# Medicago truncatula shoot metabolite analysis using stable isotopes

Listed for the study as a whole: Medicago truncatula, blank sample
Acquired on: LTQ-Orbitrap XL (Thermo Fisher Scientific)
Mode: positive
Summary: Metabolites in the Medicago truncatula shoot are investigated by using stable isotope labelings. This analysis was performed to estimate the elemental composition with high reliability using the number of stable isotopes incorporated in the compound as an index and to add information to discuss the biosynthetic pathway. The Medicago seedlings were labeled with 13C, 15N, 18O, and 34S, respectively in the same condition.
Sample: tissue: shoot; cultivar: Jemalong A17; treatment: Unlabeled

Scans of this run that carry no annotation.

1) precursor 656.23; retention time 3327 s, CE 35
373.06 : 100
370.96 : 91
372.04 : 71
639.60 : 67
357.22 : 56
355.05 : 48
447.08 : 47
356.20 : 47
223.06 : 44
446.05 : 36
207.15 : 21
444.98 : 20
594.04 : 18
594.87 : 17
625.27 : 15
267.18 : 15
224.10 : 14
431.15 : 13
599.72 : 13
281.22 : 13
612.10 : 13
225.11 : 12

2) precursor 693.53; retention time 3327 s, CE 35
677.60 : 100
597.48 : 73
575.51 : 20
631.46 : 20
649.33 : 20
650.43 : 17
676.76 : 15
595.51 : 11
364.45 : 11
678.61 : 9
365.31 : 9
437.36 : 9
443.59 : 9
613.34 : 8
363.67 : 7
581.46 : 7
439.43 : 6
609.67 : 6
666.69 : 5
635.48 : 5
623.52 : 5
411.41 : 5

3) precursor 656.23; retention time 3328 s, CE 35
371.03 : 100
355.11 : 61
637.63 : 59
444.99 : 44
636.74 : 35
638.54 : 27
223.17 : 26
592.76 : 18
267.02 : 14
207.16 : 12
372.06 : 10
429.17 : 10
356.21 : 8
325.28 : 7
446.03 : 7
281.31 : 7
407.04 : 6
389.30 : 5
297.12 : 5
609.33 : 4
191.05 : 4

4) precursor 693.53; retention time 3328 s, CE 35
675.61 : 100
363.44 : 90
629.58 : 78
674.75 : 65
647.58 : 51
648.45 : 33
595.49 : 33
437.30 : 26
611.50 : 24
505.42 : 20
563.32 : 20
362.79 : 19
573.62 : 17
630.49 : 16
676.68 : 15
633.42 : 15
435.00 : 14
495.28 : 14
503.33 : 14
367.08 : 14
375.47 : 14
649.64 : 13

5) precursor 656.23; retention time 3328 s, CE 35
638.53 : 100
371.04 : 63
372.11 : 53
355.16 : 37
356.19 : 36
446.05 : 27
223.09 : 22
444.99 : 21
639.49 : 16
593.67 : 13
267.03 : 12
207.18 : 12
592.91 : 12
611.33 : 10
224.09 : 10
625.40 : 9
268.17 : 7
430.13 : 7
296.94 : 6
408.08 : 5
389.71 : 5
406.93 : 5

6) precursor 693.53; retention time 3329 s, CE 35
677.61 : 100
597.70 : 58
649.40 : 37
650.45 : 24
597.09 : 22
575.53 : 22
676.66 : 21
631.51 : 20
678.54 : 11
364.44 : 10
365.37 : 10
539.58 : 8
634.95 : 7
429.25 : 6
567.34 : 6
367.36 : 6
632.48 : 6
311.55 : 6
609.82 : 5
595.64 : 5
637.58 : 5
363.36 : 5

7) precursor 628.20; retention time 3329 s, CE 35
371.05 : 100
609.62 : 72
355.09 : 59
445.11 : 37
223.08 : 29
610.56 : 28
437.35 : 24
582.28 : 24
592.82 : 24
583.39 : 21
207.12 : 16
529.49 : 15
581.26 : 14
564.66 : 14
429.00 : 14
267.00 : 13
334.96 : 11
568.48 : 11
565.55 : 10
569.58 : 10
325.30 : 9
366.92 : 9

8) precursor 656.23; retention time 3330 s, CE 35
370.94 : 100
637.62 : 73
355.11 : 54
636.74 : 47
638.55 : 40
444.98 : 39
223.08 : 20
592.79 : 19
372.05 : 15
207.09 : 12
267.18 : 10
356.21 : 10
428.98 : 9
297.03 : 7
609.27 : 7
446.13 : 6
281.16 : 6
325.32 : 6
407.22 : 5
388.88 : 5
321.44 : 5
591.43 : 4

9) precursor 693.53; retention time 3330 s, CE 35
675.55 : 100
363.36 : 70
630.37 : 34
629.56 : 30
633.65 : 23
563.48 : 21
647.24 : 19
437.27 : 19
605.25 : 17
648.45 : 16
503.59 : 15
397.47 : 13
421.20 : 12
505.70 : 12
619.39 : 12
595.59 : 11
534.98 : 11
478.83 : 11
677.62 : 10
475.76 : 10
446.44 : 10
444.51 : 10

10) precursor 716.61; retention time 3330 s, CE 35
653.44 : 100
635.68 : 6

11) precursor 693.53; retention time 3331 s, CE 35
677.56 : 100
597.56 : 88
649.35 : 40
650.40 : 28
363.36 : 15
676.60 : 14
631.70 : 14
575.61 : 10
678.56 : 9
609.64 : 9
365.30 : 7
595.59 : 7
621.43 : 7
403.48 : 6
364.38 : 6
637.46 : 5
429.47 : 5
535.39 : 5
519.64 : 4
551.28 : 4

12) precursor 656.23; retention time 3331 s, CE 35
638.50 : 100
371.00 : 46
372.07 : 31
355.16 : 25
445.97 : 19
222.99 : 16
444.99 : 14
593.59 : 14
356.19 : 13
625.35 : 10
639.52 : 10
611.06 : 7
206.98 : 6
267.07 : 5
390.39 : 5
321.34 : 4
326.31 : 4
592.40 : 4
